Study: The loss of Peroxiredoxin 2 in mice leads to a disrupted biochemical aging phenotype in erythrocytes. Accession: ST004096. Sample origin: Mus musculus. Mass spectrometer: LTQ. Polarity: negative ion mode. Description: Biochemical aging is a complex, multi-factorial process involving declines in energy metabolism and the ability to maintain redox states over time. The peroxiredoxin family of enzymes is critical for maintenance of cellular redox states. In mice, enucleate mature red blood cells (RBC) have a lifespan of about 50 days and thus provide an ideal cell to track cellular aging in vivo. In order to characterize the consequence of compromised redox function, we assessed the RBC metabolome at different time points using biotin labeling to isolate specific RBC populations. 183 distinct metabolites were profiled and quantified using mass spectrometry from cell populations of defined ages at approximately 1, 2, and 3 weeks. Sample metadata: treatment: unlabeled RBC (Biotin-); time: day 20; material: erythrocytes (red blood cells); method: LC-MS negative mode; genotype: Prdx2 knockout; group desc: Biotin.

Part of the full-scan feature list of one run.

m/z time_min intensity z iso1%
244.9 1.39 2.4e3 - -
217.0 1.40 3.1e3 - -
266.9 1.41 6.2e3 - -
402.4 1.41 3.5e3 1 33
233.0 1.41 2.5e3 - -
222.1 1.41 2.1e3 - -
289.2 1.41 1.7e3 - -
266.3 1.41 1.5e3 - -
130.2 1.41 1.1e4 - -
194.1 1.41 7.8e3 - -
305.1 1.41 2.4e3 - -
272.4 1.41 1.7e3 - -
461.1 1.41 1.7e3 - -
459.0 1.41 1.6e3 1 38
237.0 1.41 1.4e3 - -
270.0 1.42 3.1e3 - -
288.2 1.42 1.3e3 - -
188.1 1.43 3.5e3 - -
176.1 1.43 2.7e3 - -
333.9 1.43 2.1e3 1 24
275.0 1.43 1.4e3 - -
285.4 1.43 1.3e3 - -
377.0 1.44 1.5e4 1 16
207.1 1.44 2.9e3 - -
264.2 1.44 1.4e3 - -
168.1 1.44 4.4e3 - -
330.8 1.44 2.4e3 - -
235.1 1.44 1.5e3 - -
238.1 1.46 2.5e3 - -
329.8 1.46 1.5e3 - -
261.1 1.47 2.3e3 - -
350.1 1.47 1.7e3 - -
120.3 1.48 3.2e3 - -
293.1 1.49 1.6e3 - -
301.0 1.50 2.9e3 - -
316.5 1.50 1.9e3 - -
480.2 1.50 1.8e3 - -
313.2 1.50 1.8e3 - -
267.1 1.50 9.5e3 1 20
227.9 1.50 7.0e3 - -
302.2 1.51 2.9e3 1 27
242.1 1.51 2.0e3 - -
182.1 1.52 4.5e3 - -
378.2 1.52 3.0e3 1 23
363.1 1.53 8.4e3 - -
181.1 1.53 3.6e3 - -
243.2 1.53 3.3e3 - -
174.2 1.53 1.7e3 - -
208.2 1.53 1.6e3 - -
376.1 1.53 1.4e3 - -
259.1 1.53 7.5e3 - -
237.0 1.53 3.6e3 - -
355.2 1.53 3.4e3 1 24
282.4 1.53 2.1e3 - -
921.2 1.54 1.7e3 - -
352.1 1.54 1.6e3 - -
222.2 1.55 2.0e3 - -
239.1 1.56 1.9e3 - -
254.5 1.57 7.5e3 - -
160.2 1.59 2.0e3 - -
236.1 1.60 3.7e3 - -
365.3 1.60 1.3e3 - -
420.2 1.61 2.7e3 1 26
258.3 1.62 1.5e3 - -
328.7 1.63 1.5e3 - -
183.0 1.63 1.2e4 - -
167.1 1.63 5.6e3 - -
265.1 1.63 1.5e3 - -
662.1 1.66 4.4e3 1 43
193.1 1.66 2.6e3 - -
246.1 1.66 1.5e3 - -
274.9 1.66 1.4e3 - -
190.1 1.66 4.8e3 - -
228.2 1.66 4.4e3 - -
316.6 1.66 1.7e3 - -
327.0 1.66 1.3e3 - -
398.3 1.67 3.3e3 1 22
330.2 1.68 1.3e3 - -
380.9 1.68 1.3e3 - -
244.9 1.69 3.3e3 - -
443.1 1.70 5.1e3 1 30
251.1 1.70 2.7e3 - -
237.0 1.70 1.6e3 - -
372.6 1.70 1.4e3 - -
144.3 1.71 3.2e3 - -
662.2 1.71 2.5e3 - -
390.2 1.71 1.3e3 - -
513.1 1.72 2.0e3 1 42
122.3 1.73 1.4e4 - -
383.1 1.73 3.8e3 1 29
252.0 1.73 1.8e3 - -
216.4 1.73 1.5e3 - -
256.2 1.73 8.5e3 - -
258.8 1.73 1.7e3 - -
249.2 1.74 1.4e3 - -
397.2 1.76 1.7e3 - -
372.8 1.76 1.6e3 - -
390.2 1.78 1.8e3 - -
244.2 1.78 1.5e3 - -
456.9 1.79 1.8e3 - -
